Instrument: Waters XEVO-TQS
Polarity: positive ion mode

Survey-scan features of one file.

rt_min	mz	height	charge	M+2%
8.89	807.166	1.3e8	-	-
8.92	628.297	1.3e8	-	-
8.92	361.127	1.3e8	-	-
8.92	808.063	1.3e8	-	-
8.92	807.871	1.3e8	-	-
8.92	807.807	1.3e8	-	-
8.92	807.743	1.3e8	-	-
8.92	807.679	1.3e8	-	-
8.92	808.127	1.3e8	-	-
8.92	808.191	1.3e8	-	-
8.92	808.319	1.3e8	-	-
8.96	805.886	1.3e8	-	-
8.96	808.447	1.3e8	-	-
9.09	808.447	1.3e8	-	-
9.13	361.127	1.3e8	-	-
9.13	360.807	1.3e8	-	-
9.16	627.529	1.3e8	-	-
9.16	360.679	1.3e8	-	-
9.16	761.522	1.3e8	-	-
9.23	808.575	1.3e8	-	-
9.23	808.511	1.3e8	-	-
9.23	808.447	1.3e8	-	-
9.23	761.714	1.3e8	-	-
9.23	761.585	1.3e8	-	-
9.23	759.473	1.3e8	-	-
9.23	759.409	1.3e8	-	-
9.26	627.209	1.3e8	-	-
9.26	627.145	1.3e8	-	-
9.26	627.081	1.3e8	-	-
9.26	627.017	1.3e8	-	-
9.26	626.953	1.3e8	-	-
9.26	628.233	1.3e8	-	-
9.26	628.105	1.3e8	-	-
9.26	628.041	1.3e8	-	-
9.26	627.977	1.3e8	-	-
9.26	627.913	1.3e8	-	-
9.26	627.849	1.3e8	-	-
9.26	627.785	1.3e8	-	-
9.26	627.721	1.3e8	-	-
9.26	627.593	1.3e8	-	-
9.30	603.521	1.3e8	-	-
9.30	599.552	1.3e8	-	-
9.30	599.488	1.3e8	-	-
9.30	599.424	1.3e8	-	-
9.30	599.360	1.3e8	-	-
9.30	626.889	1.3e8	-	-
9.30	575.352	1.3e8	-	-
9.30	628.169	1.3e8	-	-
9.30	628.297	1.3e8	-	-
9.30	628.361	1.3e8	-	-
9.30	629.066	1.3e8	-	-
9.30	628.937	1.3e8	-	-
9.30	628.873	1.3e8	-	-
9.30	628.809	1.3e8	-	-
9.30	628.745	1.3e8	-	-
9.30	628.681	1.3e8	-	-
9.30	628.617	1.3e8	-	-
9.30	628.553	1.3e8	-	-
9.30	628.489	1.3e8	-	-
9.30	628.425	1.3e8	-	-
9.33	603.649	1.3e8	-	-
9.33	603.585	1.3e8	-	-
9.33	603.457	1.3e8	-	-
9.33	603.393	1.3e8	-	-
9.33	603.329	1.3e8	-	-
9.33	603.265	1.3e8	-	-
9.33	603.201	1.3e8	-	-
9.33	603.713	1.3e8	-	-
9.33	629.834	1.3e8	-	-
9.33	629.770	1.3e8	-	-
9.33	629.706	1.3e8	-	-
9.33	629.642	1.3e8	-	-
9.33	629.578	1.3e8	-	-
9.33	629.514	1.3e8	-	-
9.33	629.450	1.3e8	-	-
9.33	629.386	1.3e8	-	-
9.33	629.322	1.3e8	-	-
9.33	629.258	1.3e8	-	-
9.33	629.194	1.3e8	-	-
9.33	629.002	1.3e8	-	-
9.33	629.129	1.3e8	-	-
9.40	144.952	1.3e8	-	-
9.40	144.888	1.3e8	-	-
9.40	145.336	1.3e8	-	-
9.40	145.272	1.3e8	-	-
9.40	145.208	1.3e8	-	-
9.40	146.809	1.3e8	-	-
9.40	145.144	1.3e8	-	-
9.40	145.080	1.3e8	-	-
9.40	145.016	1.3e8	-	-
9.40	147.001	1.3e8	-	-
9.40	147.065	1.3e8	-	-
9.40	147.130	1.3e8	-	-
9.40	144.824	1.3e8	-	-
9.40	144.760	1.3e8	-	-
9.40	144.696	1.3e8	-	-
9.40	144.632	1.3e8	-	-
9.40	144.568	1.3e8	-	-
9.40	146.873	1.3e8	-	-
9.40	144.504	1.3e8	-	-
